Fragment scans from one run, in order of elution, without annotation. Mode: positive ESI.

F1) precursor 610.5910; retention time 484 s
mz <- c(121.103, 270.248, 311.261, 313.278, 337.273, 339.290, 341.303, 575.504, 592.596, 593.514, 603.545)
ab <- c(5, 15, 56, 11, 7, 70, 7, 100, 4, 7, 5)

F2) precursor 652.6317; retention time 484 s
mz <- c(313.276, 314.278, 315.281, 327.292, 328.293, 329.297, 339.289, 340.294, 341.298, 352.296, 353.270, 353.296, 365.294, 378.310, 379.309, 381.302, 575.503, 616.589, 617.538, 634.612, 635.556, 643.530)
ab <- c(12, 20, 14, 9, 22, 13, 12, 18, 11, 6, 13, 5, 5, 13, 9, 27, 14, 8, 100, 21, 39, 5)

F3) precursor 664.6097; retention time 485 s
mz <- c(205.194, 269.227, 270.230, 271.240, 272.247, 287.239, 288.240, 289.251, 290.256, 291.260, 339.290, 340.294, 341.300, 342.310, 343.313, 361.274, 362.281, 363.286, 364.294, 365.299, 629.541, 646.613, 647.552)
ab <- c(5, 4, 7, 7, 9, 6, 8, 13, 11, 6, 66, 100, 97, 57, 36, 6, 12, 19, 19, 16, 97, 8, 79)

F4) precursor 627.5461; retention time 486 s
mz <- c(327.290, 328.294, 339.290, 340.294, 592.537, 610.547)
ab <- c(38, 40, 35, 41, 100, 8)

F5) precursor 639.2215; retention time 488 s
mz <- c(265.253, 313.275, 339.289, 340.293, 603.534, 604.536, 621.547, 622.549)
ab <- c(7, 6, 93, 75, 42, 100, 4, 15)

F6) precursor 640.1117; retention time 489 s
mz <- c(339.290, 340.294, 341.298, 604.537, 605.543, 622.550, 623.553)
ab <- c(83, 100, 24, 83, 56, 9, 6)

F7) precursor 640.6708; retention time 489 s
mz <- c(339.290, 340.294, 341.297, 603.535, 604.540, 605.539, 623.552)
ab <- c(47, 77, 58, 5, 5, 100, 13)

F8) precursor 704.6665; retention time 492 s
mz <- c(59.062, 184.073, 185.075, 250.254, 262.258, 264.264, 563.506, 589.508, 628.594, 669.592, 686.562, 687.552, 702.306, 704.662)
ab <- c(17, 34, 5, 1, 7, 2, 1, 2, 5, 2, 2, 4, 2, 100)

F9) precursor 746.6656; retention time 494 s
mz <- c(100.113, 184.074, 339.290, 347.226, 348.232, 365.306, 605.549, 629.546, 686.511, 746.661)
ab <- c(37, 46, 4, 4, 4, 4, 86, 4, 10, 100)

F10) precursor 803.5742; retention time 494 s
mz <- c(184.074, 185.077, 186.078, 195.036, 785.680, 803.576)
ab <- c(100, 22, 7, 35, 4, 7)

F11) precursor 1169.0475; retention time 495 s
mz <- c(339.289, 341.307, 419.350, 475.413, 531.476, 548.505, 603.534, 621.545, 638.571, 1169.033)
ab <- c(33, 5, 11, 28, 5, 35, 54, 8, 100, 13)

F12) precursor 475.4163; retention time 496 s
mz <- c(107.051, 149.060, 163.112, 167.072, 205.119, 419.337, 419.357, 419.381, 475.423)
ab <- c(54, 100, 19, 34, 4, 17, 71, 8, 27)

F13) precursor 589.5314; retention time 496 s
mz <- c(59.062, 298.350, 370.366, 550.628, 571.523, 589.528)
ab <- c(59, 4, 13, 46, 3, 100)

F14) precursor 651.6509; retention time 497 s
mz <- c(59.063, 309.326, 310.311, 327.290, 327.338, 328.293, 341.306, 342.309, 349.277, 350.276, 593.597, 616.541, 634.546, 649.564, 651.649)
ab <- c(22, 1, 2, 3, 1, 3, 5, 6, 1, 1, 10, 5, 2, 1, 100)

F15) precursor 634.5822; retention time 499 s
mz <- c(238.253, 250.254, 264.270, 268.264, 586.591, 598.593, 616.602)
ab <- c(7, 57, 15, 12, 7, 23, 100)

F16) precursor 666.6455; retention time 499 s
mz <- c(313.274, 314.278, 315.280, 339.290, 340.293, 341.298, 342.309, 343.312, 364.293, 365.301, 366.309, 367.311, 391.323, 392.325, 393.327, 631.556, 648.624, 649.567)
ab <- c(11, 16, 8, 16, 25, 21, 11, 7, 8, 12, 12, 13, 4, 11, 10, 100, 20, 36)

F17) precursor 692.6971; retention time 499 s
mz <- c(59.063, 300.278, 309.327, 310.311, 317.284, 318.288, 319.292, 327.339, 339.290, 340.294, 341.296, 391.321, 392.325, 393.328, 577.519, 593.598, 657.572, 675.584)
ab <- c(12, 5, 11, 19, 5, 9, 5, 12, 37, 57, 32, 16, 41, 35, 16, 95, 100, 95)

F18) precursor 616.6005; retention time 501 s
mz <- c(238.254, 250.254, 262.253, 264.267, 268.264, 280.265, 313.276, 314.277, 315.281, 328.295, 329.296, 341.304, 342.310, 343.311, 581.541, 586.590, 598.590, 616.594)
ab <- c(2, 18, 11, 3, 3, 1, 4, 7, 5, 2, 1, 4, 6, 5, 33, 2, 7, 100)

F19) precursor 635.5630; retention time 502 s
mz <- c(250.254, 251.256, 262.254, 263.257, 599.594, 617.606, 635.555)
ab <- c(14, 11, 13, 10, 13, 100, 5)

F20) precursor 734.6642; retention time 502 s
mz <- c(100.113, 184.073, 593.588, 617.607, 674.511, 734.655)
ab <- c(21, 100, 26, 14, 5, 56)

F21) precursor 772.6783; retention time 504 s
mz <- c(83.088, 100.113, 184.075, 327.289, 373.243, 374.246, 374.262, 629.535, 630.550, 631.563, 712.522, 770.122, 772.679)
ab <- c(2, 25, 21, 1, 1, 2, 1, 1, 1, 26, 5, 1, 100)

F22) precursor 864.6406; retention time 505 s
mz <- c(184.075, 217.018, 437.402, 669.548, 670.547, 670.604, 680.634, 681.588, 681.634, 723.626, 804.627, 805.621)
ab <- c(9, 7, 5, 10, 59, 9, 6, 8, 33, 100, 7, 93)

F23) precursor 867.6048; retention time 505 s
mz <- c(116.969, 184.074, 195.037, 726.652)
ab <- c(5, 21, 100, 5)

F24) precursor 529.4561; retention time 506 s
mz <- c(57.072, 119.049, 147.044, 165.054, 203.107, 203.127, 221.114, 221.142, 259.170, 277.180, 335.218, 473.404, 473.426, 529.460)
ab <- c(2, 2, 19, 33, 12, 3, 23, 1, 34, 10, 2, 19, 2, 100)

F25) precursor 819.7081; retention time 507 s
mz <- c(116.968, 184.074, 185.077, 186.077, 187.082, 195.037, 196.040, 197.042, 264.268, 632.631, 634.585, 760.589, 761.593, 801.714, 817.085, 819.709)
ab <- c(1, 17, 7, 6, 1, 15, 4, 1, 2, 1, 1, 1, 11, 1, 1, 100)

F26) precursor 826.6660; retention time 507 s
mz <- c(184.074, 397.368, 685.612, 808.704)
ab <- c(13, 9, 100, 5)

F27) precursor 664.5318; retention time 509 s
mz <- c(205.196, 271.243, 289.254, 341.306, 363.290, 629.550, 647.560)
ab <- c(5, 11, 19, 100, 21, 31, 15)

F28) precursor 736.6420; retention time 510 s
mz <- c(88.077, 114.091, 184.074, 185.077, 264.269, 265.272, 282.279, 336.187, 338.200, 341.303, 354.198, 369.352, 392.214, 412.238, 431.279, 605.554, 613.606, 630.633, 631.621, 637.627, 648.626, 649.629, 676.483, 701.578, 719.581, 736.639)
ab <- c(25, 8, 33, 9, 15, 14, 4, 31, 5, 5, 7, 7, 10, 8, 4, 4, 6, 8, 89, 4, 4, 25, 85, 5, 5, 100)

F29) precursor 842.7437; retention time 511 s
mz <- c(116.969, 184.074, 185.077, 195.037, 630.617, 644.633, 662.644, 824.696)
ab <- c(7, 87, 11, 100, 5, 10, 13, 32)

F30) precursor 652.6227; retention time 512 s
mz <- c(250.252, 264.268, 265.271, 266.277, 327.286, 339.290, 341.305, 351.290, 353.305, 355.322, 604.609, 616.609, 617.552, 634.621, 652.618)
ab <- c(10, 11, 6, 5, 4, 17, 21, 7, 12, 5, 8, 21, 58, 100, 66)

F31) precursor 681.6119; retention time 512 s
mz <- c(59.063, 265.255, 342.314, 343.316, 379.309, 380.313, 381.299, 382.303, 409.327, 410.337, 552.329, 576.505, 604.536, 646.573, 663.642, 664.457, 664.570)
ab <- c(80, 6, 5, 7, 5, 6, 92, 100, 4, 12, 5, 10, 55, 18, 12, 20, 12)

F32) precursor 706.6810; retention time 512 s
mz <- c(59.063, 184.073, 264.266, 339.289, 340.293, 341.299, 405.329, 406.337, 407.345, 630.621, 671.592, 689.598, 706.681)
ab <- c(20, 4, 1, 1, 1, 1, 1, 2, 1, 6, 5, 6, 100)

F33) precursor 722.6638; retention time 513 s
mz <- c(83.087, 100.113, 184.075, 264.267, 265.269, 321.209, 322.213, 587.590, 604.595, 605.607, 607.554, 623.620, 662.512, 722.663)
ab <- c(2, 39, 2, 3, 2, 4, 3, 2, 3, 25, 2, 6, 13, 100)

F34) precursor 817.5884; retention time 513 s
mz <- c(184.074, 185.077, 186.078, 195.037, 676.627, 799.698, 817.593)
ab <- c(100, 20, 6, 39, 10, 4, 6)

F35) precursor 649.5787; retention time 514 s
mz <- c(262.254, 263.256, 264.269, 265.273, 282.280, 283.283, 339.289, 367.320, 601.607, 613.610, 631.619)
ab <- c(8, 5, 36, 28, 6, 5, 4, 5, 6, 19, 100)

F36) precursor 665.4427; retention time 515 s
mz <- c(206.200, 262.259, 264.273, 265.270, 271.246, 272.243, 289.255, 290.255, 339.291, 340.290, 341.305, 342.308, 363.291, 364.292, 365.302, 367.323, 630.552, 631.567, 647.620, 647.644, 648.564)
ab <- c(5, 4, 8, 9, 9, 11, 24, 17, 13, 9, 100, 90, 18, 22, 6, 6, 82, 11, 5, 19, 40)

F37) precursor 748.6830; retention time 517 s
mz <- c(83.087, 100.113, 184.074, 262.254, 263.255, 349.240, 607.560, 607.607, 613.613, 630.616, 631.621, 649.633, 688.530, 748.678)
ab <- c(2, 30, 24, 5, 3, 2, 7, 2, 4, 7, 40, 11, 8, 100)

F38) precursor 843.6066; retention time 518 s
mz <- c(116.968, 184.074, 185.077, 195.037, 196.039, 702.644, 843.598)
ab <- c(6, 90, 5, 100, 4, 9, 15)

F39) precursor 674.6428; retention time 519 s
mz <- c(262.253, 290.284, 292.301, 638.621, 656.633, 674.640)
ab <- c(16, 16, 10, 10, 100, 80)

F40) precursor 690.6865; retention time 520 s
mz <- c(59.063, 184.074, 203.182, 269.231, 287.238, 289.256, 297.255, 315.268, 317.282, 339.288, 341.306, 361.270, 367.318, 369.337, 389.308, 391.318, 549.500, 575.504, 632.636, 655.564, 673.578)
ab <- c(15, 5, 6, 7, 15, 4, 6, 15, 7, 22, 100, 15, 16, 73, 17, 13, 8, 19, 5, 88, 71)

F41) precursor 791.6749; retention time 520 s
mz <- c(125.000, 184.073, 185.076, 186.077, 195.035, 606.553, 644.643, 649.502, 649.613, 650.513, 650.612, 656.635, 674.641, 692.653, 709.571, 733.560)
ab <- c(5, 100, 20, 7, 4, 36, 9, 7, 7, 21, 74, 13, 43, 7, 7, 36)

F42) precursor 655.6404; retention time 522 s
mz <- c(327.289, 328.293, 339.290, 340.294, 341.305, 342.308, 353.305, 354.309, 355.321, 356.325, 368.325, 620.568, 638.579)
ab <- c(5, 5, 18, 19, 5, 5, 5, 5, 18, 21, 5, 100, 8)

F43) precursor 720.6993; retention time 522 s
mz <- c(59.063, 184.073, 309.328, 310.310, 327.339, 337.358, 338.344, 339.290, 340.294, 341.298, 346.320, 355.368, 419.350, 420.358, 421.360, 423.367, 579.534, 605.548, 621.627, 644.634, 662.648, 685.605, 703.617, 720.697)
ab <- c(12, 7, 1, 2, 1, 1, 2, 4, 6, 3, 1, 1, 2, 5, 4, 2, 4, 9, 21, 5, 1, 12, 13, 100)

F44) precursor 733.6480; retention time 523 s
mz <- c(59.063, 184.074, 185.077, 592.543, 698.600, 733.642)
ab <- c(21, 64, 12, 7, 5, 100)

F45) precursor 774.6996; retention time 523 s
mz <- c(100.113, 184.074, 633.581, 633.617, 657.641, 774.697)
ab <- c(21, 100, 19, 5, 5, 78)

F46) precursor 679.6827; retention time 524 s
mz <- c(59.062, 205.194, 264.268, 271.245, 272.246, 289.254, 290.259, 310.315, 337.358, 339.290, 341.310, 353.304, 355.322, 356.324, 363.288, 364.296, 369.340, 370.341, 377.298, 564.506, 621.631, 634.654, 644.569, 645.577, 661.655, 662.582, 662.642, 679.680)
ab <- c(10, 1, 1, 1, 1, 1, 1, 1, 1, 1, 1, 1, 9, 10, 1, 1, 1, 2, 1, 1, 3, 1, 8, 1, 4, 4, 1, 100)

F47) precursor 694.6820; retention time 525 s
mz <- c(59.063, 265.252, 318.287, 339.289, 340.294, 341.304, 342.310, 343.311, 381.300, 391.320, 392.324, 393.329, 394.340, 395.316, 423.349, 575.501, 579.534, 603.533, 618.617, 659.587, 676.651, 677.596, 694.675)
ab <- c(25, 2, 2, 2, 3, 6, 9, 5, 2, 3, 6, 6, 3, 48, 7, 5, 17, 19, 7, 40, 5, 17, 100)

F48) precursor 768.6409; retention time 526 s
mz <- c(339.290, 341.306, 495.402, 627.534, 686.580, 733.618, 751.622)
ab <- c(5, 6, 4, 100, 9, 5, 11)

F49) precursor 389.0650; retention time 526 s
mz <- c(116.969, 134.979, 195.037, 371.057, 389.068)
ab <- c(29, 4, 100, 18, 5)

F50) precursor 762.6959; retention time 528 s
mz <- c(100.113, 184.074, 185.077, 186.077, 577.515, 621.617, 645.637, 663.647, 702.536)
ab <- c(19, 100, 13, 5, 4, 63, 28, 8, 4)

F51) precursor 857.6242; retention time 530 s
mz <- c(184.073, 195.035, 196.038, 715.650, 716.659, 762.510, 774.532, 792.549, 822.593, 822.738, 839.722, 840.736)
ab <- c(40, 87, 4, 13, 100, 11, 6, 12, 4, 5, 6, 5)

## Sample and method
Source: Homo sapiens
Sample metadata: strain: HepG2; method: positive mode QTOF; material: cultured liver cells
Data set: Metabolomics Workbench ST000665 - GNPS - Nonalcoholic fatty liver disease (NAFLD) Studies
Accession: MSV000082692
